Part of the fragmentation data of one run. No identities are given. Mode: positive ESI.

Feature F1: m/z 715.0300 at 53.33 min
m/z 175.1328 intensité 100
m/z 233.1744 intensité 51
m/z 157.1222 intensité 41
m/z 227.2002 intensité 40
m/z 184.0732 intensité 39
m/z 357.1876 intensité 38
m/z 694.6174 intensité 29
m/z 162.1124 intensité 21
m/z 307.2626 intensité 17
m/z 695.6209 intensité 15
m/z 616.5269 intensité 14
m/z 291.2161 intensité 12
m/z 193.0679 intensité 11
m/z 195.0834 intensité 11

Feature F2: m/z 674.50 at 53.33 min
m/z 290.2837 intensité 100
m/z 278.2838 intensité 88
m/z 291.2871 intensité 24
m/z 175.1328 intensité 21
m/z 279.2871 intensité 17
m/z 292.2989 intensité 13
m/z 156.0323 intensité 12
m/z 376.2509 intensité 11
m/z 227.2002 intensité 9
m/z 233.1745 intensité 9
m/z 304.2992 intensité 8
m/z 157.1222 intensité 6
m/z 264.2685 intensité 4
m/z 388.2510 intensité 3

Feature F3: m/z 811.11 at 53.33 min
m/z 283.2626 intensité 100
m/z 227.2002 intensité 98
m/z 255.2314 intensité 86
m/z 284.2660 intensité 32
m/z 256.2347 intensité 26
m/z 228.2036 intensité 23
m/z 130.1590 intensité 9
m/z 285.2689 intensité 4
m/z 117.0911 intensité 4
m/z 115.0756 intensité 3
m/z 229.2072 intensité 3
m/z 257.2383 intensité 3

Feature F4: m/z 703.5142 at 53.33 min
m/z 184.0733 intensité 100
m/z 175.1329 intensité 20
m/z 233.1744 intensité 10
m/z 157.1222 intensité 7
m/z 299.0610 intensité 7
m/z 285.0090 intensité 7
m/z 290.2838 intensité 6
m/z 355.0694 intensité 6
m/z 307.2627 intensité 6
m/z 359.0279 intensité 6
m/z 227.2002 intensité 5
m/z 356.0699 intensité 5
m/z 357.0673 intensité 5
m/z 340.3569 intensité 5

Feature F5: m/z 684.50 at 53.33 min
m/z 175.1329 intensité 100
m/z 458.3473 intensité 84
m/z 460.3619 intensité 68
m/z 236.1488 intensité 66
m/z 682.5602 intensité 57
m/z 233.1744 intensité 46
m/z 157.1222 intensité 42
m/z 440.3365 intensité 36
m/z 227.2004 intensité 36
m/z 442.3514 intensité 32
m/z 459.3501 intensité 31
m/z 359.0278 intensité 26
m/z 307.2629 intensité 25
m/z 461.3652 intensité 22

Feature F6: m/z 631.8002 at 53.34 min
m/z 175.1328 intensité 100
m/z 233.1744 intensité 46
m/z 157.1223 intensité 43
m/z 149.0233 intensité 24
m/z 311.2940 intensité 23
m/z 227.2001 intensité 23
m/z 171.1377 intensité 14
m/z 522.5227 intensité 14
m/z 133.0859 intensité 13
m/z 255.2316 intensité 13
m/z 176.1361 intensité 12
m/z 291.2130 intensité 10
m/z 159.1380 intensité 9
m/z 340.3575 intensité 7

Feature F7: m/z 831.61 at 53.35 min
m/z 340.3571 intensité 100
m/z 175.1329 intensité 83
m/z 233.1745 intensité 41
m/z 307.2628 intensité 37
m/z 829.5790 intensité 34
m/z 184.0733 intensité 31
m/z 299.0616 intensité 28
m/z 227.2004 intensité 26
m/z 225.0427 intensité 22
m/z 605.5110 intensité 17
m/z 341.3606 intensité 16
m/z 355.0695 intensité 14
m/z 359.0280 intensité 13
m/z 237.0099 intensité 12

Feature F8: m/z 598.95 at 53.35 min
m/z 175.1328 intensité 100
m/z 471.3019 intensité 46
m/z 157.1222 intensité 43
m/z 233.1744 intensité 38
m/z 309.2779 intensité 18
m/z 527.3646 intensité 15
m/z 149.0233 intensité 11
m/z 176.1362 intensité 10
m/z 159.1380 intensité 9
m/z 133.0860 intensité 8
m/z 291.2158 intensité 8
m/z 227.2002 intensité 8
m/z 251.1835 intensité 7
m/z 478.3299 intensité 7

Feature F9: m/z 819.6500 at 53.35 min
m/z 227.2003 intensité 100
m/z 309.2783 intensité 85
m/z 310.2816 intensité 26
m/z 228.2036 intensité 20
m/z 359.0277 intensité 9
m/z 299.0611 intensité 9
m/z 285.0091 intensité 7
m/z 355.0693 intensité 7
m/z 311.2851 intensité 4
m/z 340.3573 intensité 3
m/z 356.0699 intensité 3
m/z 360.0281 intensité 3
m/z 300.0616 intensité 3
m/z 225.0428 intensité 2

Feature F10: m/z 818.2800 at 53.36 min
m/z 227.2004 intensité 100
m/z 309.2784 intensité 87
m/z 310.2817 intensité 22
m/z 228.2036 intensité 17
m/z 299.0613 intensité 7
m/z 359.0279 intensité 7
m/z 355.0695 intensité 6
m/z 285.0095 intensité 5
m/z 311.2851 intensité 2
m/z 360.0295 intensité 2
m/z 225.0429 intensité 2

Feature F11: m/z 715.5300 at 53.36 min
m/z 175.1329 intensité 100
m/z 233.1745 intensité 48
m/z 357.1877 intensité 45
m/z 227.2004 intensité 43
m/z 184.0733 intensité 42
m/z 157.1223 intensité 40
m/z 193.0683 intensité 16
m/z 307.2626 intensité 15
m/z 340.3571 intensité 14
m/z 358.1931 intensité 14
m/z 695.6218 intensité 13
m/z 195.0840 intensité 12
m/z 291.2159 intensité 11
m/z 494.1929 intensité 10

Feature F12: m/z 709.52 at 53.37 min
m/z 184.0732 intensité 100
m/z 693.6135 intensité 23
m/z 185.0768 intensité 17
m/z 162.1124 intensité 12
m/z 278.2836 intensité 9
m/z 175.1330 intensité 5
m/z 186.0775 intensité 3
m/z 264.2689 intensité 3
m/z 157.1225 intensité 3
m/z 233.1743 intensité 3
m/z 532.5066 intensité 3
m/z 649.6216 intensité 3
m/z 340.3578 intensité 3
m/z 422.3632 intensité 2

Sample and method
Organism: Theonella swinhoei
Mass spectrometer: Q Exactive
Preparation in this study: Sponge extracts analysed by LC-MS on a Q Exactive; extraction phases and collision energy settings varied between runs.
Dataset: Theonella swinhoei (white chemotype)
